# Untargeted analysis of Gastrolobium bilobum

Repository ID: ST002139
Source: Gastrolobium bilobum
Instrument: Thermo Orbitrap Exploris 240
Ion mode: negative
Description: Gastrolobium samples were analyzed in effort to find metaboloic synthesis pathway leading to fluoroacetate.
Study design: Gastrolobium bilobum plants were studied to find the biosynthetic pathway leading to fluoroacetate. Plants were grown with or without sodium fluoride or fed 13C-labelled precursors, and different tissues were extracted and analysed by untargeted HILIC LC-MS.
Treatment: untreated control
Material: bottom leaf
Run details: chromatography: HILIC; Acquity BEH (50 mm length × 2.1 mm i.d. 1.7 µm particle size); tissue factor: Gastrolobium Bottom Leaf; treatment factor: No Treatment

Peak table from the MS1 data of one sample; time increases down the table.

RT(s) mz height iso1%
19 227.0600 4.8e4 -
19 219.0510 2.0e5 -
19 452.2139 9.0e4 -
19 142.9290 8.4e4 -
19 115.9207 8.3e4 -
19 171.0121 7.6e4 -
19 207.0511 6.4e4 -
19 209.0222 5.8e4 -
20 236.0411 7.6e4 -
20 305.0492 5.7e4 -
20 184.0615 1.1e5 -
20 188.9419 7.1e4 -
20 57.9757 5.7e4 -
20 187.0248 5.5e4 -
20 237.0615 1.6e5 -
20 194.9058 1.2e5 -
20 285.9085 5.5e4 -
20 335.0774 1.3e5 -
20 187.9418 5.5e5 -
20 157.0506 3.9e5 -
20 325.1844 1.6e5 29
20 233.9295 1.5e5 -
20 247.0072 1.0e5 -
20 382.1356 9.6e4 -
20 254.0517 9.0e4 -
20 227.0328 8.4e4 -
20 196.0100 5.6e4 -
20 339.1999 5.5e4 -
20 282.0468 4.8e4 -
20 168.9635 4.8e4 -
20 232.9313 5.5e5 -
20 289.0718 3.8e5 -
20 299.0902 2.7e5 -
20 68.9957 1.6e5 -
20 301.0874 9.1e4 -
20 227.0541 6.2e4 -
20 326.9033 6.0e4 -
20 258.9915 5.9e4 -
20 325.0487 5.6e4 -
20 208.9858 5.3e4 -
20 171.8315 5.1e4 -
21 311.1687 1.9e5 23
21 352.0675 1.7e5 22
21 117.0557 1.4e5 -
21 181.0143 8.2e4 -
21 297.1376 7.4e4 -
21 361.0890 5.7e4 -
21 377.1067 2.1e5 18
21 199.9781 5.7e4 -
21 244.0439 5.2e4 -
21 297.1531 1.2e5 -
21 290.0752 7.2e4 -
21 233.9365 1.0e5 -
21 227.0569 7.0e4 -
21 164.0353 5.3e4 -
21 447.0934 5.1e5 30
21 319.0284 8.2e4 -
21 174.0853 6.4e4 -
21 97.0659 6.3e4 -
21 228.9941 4.2e5 -
21 137.0357 1.6e5 -
21 268.0310 1.3e5 -
21 314.0130 9.6e4 -
22 145.0506 4.9e5 -
22 415.1975 4.2e5 20
22 405.1684 1.1e5 -
22 362.0729 1.6e5 -
22 483.1850 1.0e5 30
22 510.0889 1.9e5 29
22 299.0775 6.2e4 -
22 439.1609 1.9e5 -
22 71.0138 1.8e5 -
22 502.1566 1.5e5 -
22 102.9488 8.5e4 -
22 230.0283 8.5e4 -
22 82.9541 4.8e4 -
23 424.1359 1.8e5 27
23 361.1406 5.4e4 -
23 475.1356 5.0e4 -
23 132.8679 2.9e5 -
23 469.1711 1.3e5 24
23 261.0228 1.2e5 -
23 155.8742 8.2e4 -
23 531.2448 8.1e4 -
23 191.0561 4.9e4 -
23 166.0509 3.2e5 -
23 499.1799 2.5e5 25
23 421.1640 2.3e5 28
23 134.8651 2.1e5 -
23 193.0354 1.4e5 -
23 210.0255 1.2e5 -
23 101.0608 9.5e4 -
23 532.1673 6.1e4 -
23 440.1644 4.8e4 -
23 485.2007 2.4e5 -
23 407.1840 2.2e5 19
23 129.9758 1.4e5 -
23 517.2654 8.1e4 -
23 329.0878 6.5e4 -
23 147.0299 6.4e4 -
23 244.9757 6.1e4 -
23 136.8630 9.7e4 -
23 346.0781 9.4e4 -
23 113.9889 9.0e4 -
23 136.9098 5.4e4 -
23 129.0194 8.1e4 -
23 501.1973 5.6e4 -
23 203.0562 5.0e4 -
24 169.8341 9.2e4 -
24 351.0285 4.9e4 -
24 403.1610 3.1e5 23
24 471.1484 1.1e5 -
24 393.1321 8.2e4 -
24 199.9813 5.2e4 -
24 363.1046 1.3e5 -
24 141.8682 9.5e4 -
24 307.1036 9.5e4 -
24 396.1512 8.8e4 -
24 187.0612 8.1e4 -
24 300.1089 5.2e4 -
24 346.1144 2.9e5 20
24 319.1664 7.2e4 -
24 249.1530 6.6e4 -
24 173.0456 6.0e4 -
24 324.0937 5.4e4 -
24 288.0332 4.9e4 -
24 363.1198 2.7e5 -
24 175.9812 9.2e4 -
24 275.9061 7.6e4 -
24 289.1043 5.6e4 -
24 143.8653 5.6e4 -
24 210.8674 5.2e4 -
24 207.9186 3.5e5 -
24 182.0459 8.1e4 -
24 236.0412 5.2e4 -
24 213.8835 2.2e5 -
24 377.1818 1.1e5 -
24 194.8557 1.1e5 -
24 366.8573 8.3e4 -
24 163.0401 8.3e4 -
24 122.8942 4.9e4 -
24 171.0663 4.8e4 -
25 257.8192 5.0e5 -
25 255.8223 4.7e5 -
25 212.8847 4.2e5 -
25 168.8871 2.1e5 -
25 287.0885 2.1e5 -
25 197.8080 2.0e5 -
25 196.8533 1.2e5 -
25 199.8050 8.8e4 -
25 199.8500 5.8e4 -
25 301.8631 4.8e4 -
25 224.9088 5.6e5 -
25 186.8976 2.9e5 -
25 224.8271 1.9e5 -
25 382.1621 1.1e5 -
25 226.8241 7.7e4 -
25 222.8299 1.9e5 -
25 364.1236 7.4e4 -
25 488.1773 6.9e4 -
25 170.8843 6.4e4 -
25 202.9288 4.9e4 -
25 231.0372 4.9e5 -
25 168.0415 4.6e5 -
25 103.9199 1.1e5 -
25 224.8712 8.9e4 -
25 126.0309 7.2e4 -
25 180.9190 6.0e4 -
25 494.2246 5.2e4 -
25 425.1350 5.0e4 -
25 247.9175 2.4e5 -
25 410.1665 6.6e4 -
25 188.9041 6.5e4 -
25 174.0408 5.2e4 -
25 368.8577 4.8e4 -
25 426.1156 3.8e5 23
25 63.9926 1.6e5 -
25 193.9108 1.2e5 -
25 208.0323 8.0e4 -
25 303.0833 6.8e4 -
25 266.9122 5.6e4 -
25 355.8207 5.2e4 -
26 250.8918 5.6e5 -
26 231.9430 4.3e5 -
26 149.9136 1.8e5 -
26 159.8869 1.2e5 -
26 405.0374 1.1e5 -
26 246.9274 9.5e4 -
26 165.0192 4.5e5 -
26 315.9303 3.5e5 -
26 276.8680 3.3e5 -
26 249.8919 2.7e5 -
26 50.0223 1.2e5 -
26 382.8395 1.1e5 -
26 334.8838 8.7e4 -
26 209.9490 8.3e4 -
26 161.0819 7.5e4 -
26 148.9702 7.3e4 -
26 421.2447 7.2e4 -
26 237.0364 7.1e4 -
26 233.8787 6.1e4 -
26 258.9019 5.5e4 -
26 198.9042 4.7e4 -
26 249.8488 3.0e5 -
26 286.8967 1.7e5 -
26 273.8835 1.6e5 -
26 389.0636 1.6e5 -
26 438.2346 1.3e5 -
26 227.0565 1.3e5 -
26 162.9138 1.2e5 -
26 316.9211 1.1e5 -
26 68.0016 9.9e4 -
26 316.9097 7.3e4 -
26 265.9120 4.5e5 -
26 251.8459 1.9e5 -
26 259.8777 1.9e5 -
26 194.9058 1.7e5 -
26 237.8864 1.3e5 -
26 222.8741 1.1e5 -
26 232.8587 9.9e4 -
26 261.8746 9.9e4 -
26 246.8644 8.9e4 -
26 252.9162 8.0e4 -
26 365.8493 7.7e4 -
26 60.4751 7.4e4 -
26 387.8436 7.4e4 -
26 202.0728 7.3e4 -
26 191.0199 7.0e4 -
26 211.9214 6.9e4 -
26 234.8557 6.8e4 -
26 309.8601 5.6e5 11
26 103.9207 1.2e5 -
26 278.8651 1.1e5 -
26 378.1406 8.6e4 -
26 260.8975 8.3e4 -
26 269.9065 6.9e4 -
26 226.8696 5.3e4 -
26 370.1261 5.3e4 -
26 303.8869 1.5e5 -
26 383.8477 8.6e4 -
26 348.8692 6.9e4 -
26 177.9085 5.9e4 -
26 183.0371 5.5e5 -
26 63.9926 1.8e5 -
26 50.0224 1.7e5 -
26 282.9022 1.2e5 -
26 169.0215 1.1e5 -
26 408.1510 6.4e4 -
26 200.0201 5.5e4 -
26 250.0566 5.4e4 -
27 297.1530 7.6e4 -
27 231.8832 6.0e4 -
27 187.0976 5.3e4 -
27 288.9113 1.9e5 -
27 385.8478 1.6e5 -
27 263.8899 1.5e5 -
27 382.1355 1.2e5 -
27 332.8953 1.2e5 -
27 153.8686 6.3e4 -
27 98.9392 5.4e4 -
27 364.1242 5.1e4 -
27 284.8381 1.7e5 -
27 136.8917 1.1e5 -
27 227.0536 1.1e5 -
27 170.8843 6.5e4 -
27 263.0158 2.4e5 -
27 227.0601 1.1e5 -
27 290.0703 1.1e5 -
27 163.9289 8.1e4 -
27 216.8834 7.9e4 -
27 217.8778 5.9e4 -
27 112.9830 5.9e4 -
27 246.8951 3.1e5 -
27 182.9193 8.2e4 -
27 377.1821 6.4e4 -
27 402.8382 5.1e4 -
27 188.8948 1.1e5 -
27 204.9320 9.6e4 -
27 159.9191 6.3e4 -
27 307.8645 4.9e4 -
28 379.1610 1.7e5 -
28 60.4752 7.2e4 -
28 304.0870 4.4e5 -
28 294.8968 8.0e4 -
28 112.9881 5.5e4 -
28 282.8410 2.3e5 -
28 164.9380 7.9e4 -
28 103.9201 7.8e4 -
28 383.8476 6.8e4 -
28 241.9119 2.3e5 -
28 227.0556 1.2e5 -
28 352.9923 1.0e5 -
28 355.8207 6.4e4 -
28 326.1093 1.2e5 -
28 319.8889 1.1e5 -
28 309.1192 7.6e4 -
28 119.9075 6.0e4 -
28 342.8931 5.5e4 -
28 249.9222 1.5e5 -
28 480.2452 1.4e5 -
28 214.8737 7.7e4 -
28 316.7395 7.4e4 -
28 122.8944 5.5e4 -
28 392.1565 1.6e5 -
28 197.9066 9.2e4 -
28 290.9085 7.9e4 -
28 226.8694 6.2e4 -
28 217.8784 5.3e4 -
28 222.9134 5.0e4 -
29 247.8993 1.1e5 -
29 113.9889 6.7e4 -
29 184.0325 9.0e4 -
29 188.9040 6.0e4 -
29 292.8963 1.9e5 -
29 278.0682 1.6e5 -
29 228.9047 1.2e5 -
29 161.8846 8.0e4 -
29 201.0769 7.3e4 -
29 463.2550 6.9e4 -
29 266.9122 7.6e4 -
29 195.8553 7.2e4 -
29 93.0206 1.5e5 -
29 62.9854 1.1e5 -
29 186.9059 1.0e5 -
29 103.9207 8.6e4 -
29 564.0890 8.5e4 -
29 223.8723 5.0e5 -
29 432.1966 3.0e5 -
29 319.0783 5.9e4 -
29 481.2491 4.8e4 -
29 50.0224 1.8e5 -
29 375.1664 1.1e5 -
29 197.8523 9.3e4 -
29 135.8948 5.3e4 -
29 370.1258 4.9e4 -
30 434.2116 1.7e5 -
30 415.1976 8.6e4 -
30 112.9882 5.5e4 -
30 225.8700 1.1e5 -
30 99.9258 6.8e4 -
30 134.8947 3.1e5 -
30 256.0829 1.4e5 -
30 442.1109 1.3e5 -
30 66.0098 9.9e4 -
30 368.9663 9.2e4 -
30 379.1150 8.1e4 -
30 316.7391 6.2e4 -
30 226.9092 2.4e5 -
30 394.1720 1.1e5 -
30 304.0783 2.7e5 -
30 426.1155 1.8e5 -
30 115.9208 9.6e4 -
30 201.9062 7.1e4 -
30 226.8242 6.3e4 -
30 283.9887 6.1e4 -
30 408.1516 6.0e4 -
30 346.0782 5.3e4 -
30 333.8991 5.3e4 -
30 201.0769 7.7e4 -
30 287.0884 7.0e4 -
30 225.9779 5.8e4 -
31 195.8109 1.1e5 -
31 196.8531 9.9e4 -
31 301.8632 6.9e4 -
31 255.8222 5.2e5 -
31 257.8192 5.1e5 -
31 259.8161 2.0e5 -
31 197.8080 1.8e5 -
31 261.8926 1.7e5 -
31 299.8663 1.3e5 -
31 194.8557 1.1e5 -
31 163.8974 1.0e5 -
31 229.9010 9.4e4 -
31 366.8573 8.7e4 -
31 199.8052 5.8e4 -
31 153.8686 5.3e4 -
31 297.8692 1.4e5 -
31 174.9262 6.0e4 -
31 180.9190 5.2e4 -
31 446.1670 4.9e4 -
31 363.1198 1.7e5 -
31 185.8657 8.7e4 -
31 294.0764 8.2e4 -
31 420.1514 2.7e5 -
31 468.2091 5.1e4 -
31 134.8652 1.5e5 -
31 203.0496 1.4e5 -
31 197.8898 1.4e5 -
31 504.1725 1.3e5 -
31 294.0468 1.2e5 -
31 275.9060 7.5e4 -
31 141.8681 5.9e4 -
32 434.2026 3.5e5 -
32 168.0415 1.8e5 -
32 231.0371 1.4e5 -
32 249.0727 8.2e4 -
32 231.9436 7.3e4 -
32 417.2132 2.0e5 26
32 231.0809 1.4e5 -
32 116.0353 8.7e4 -
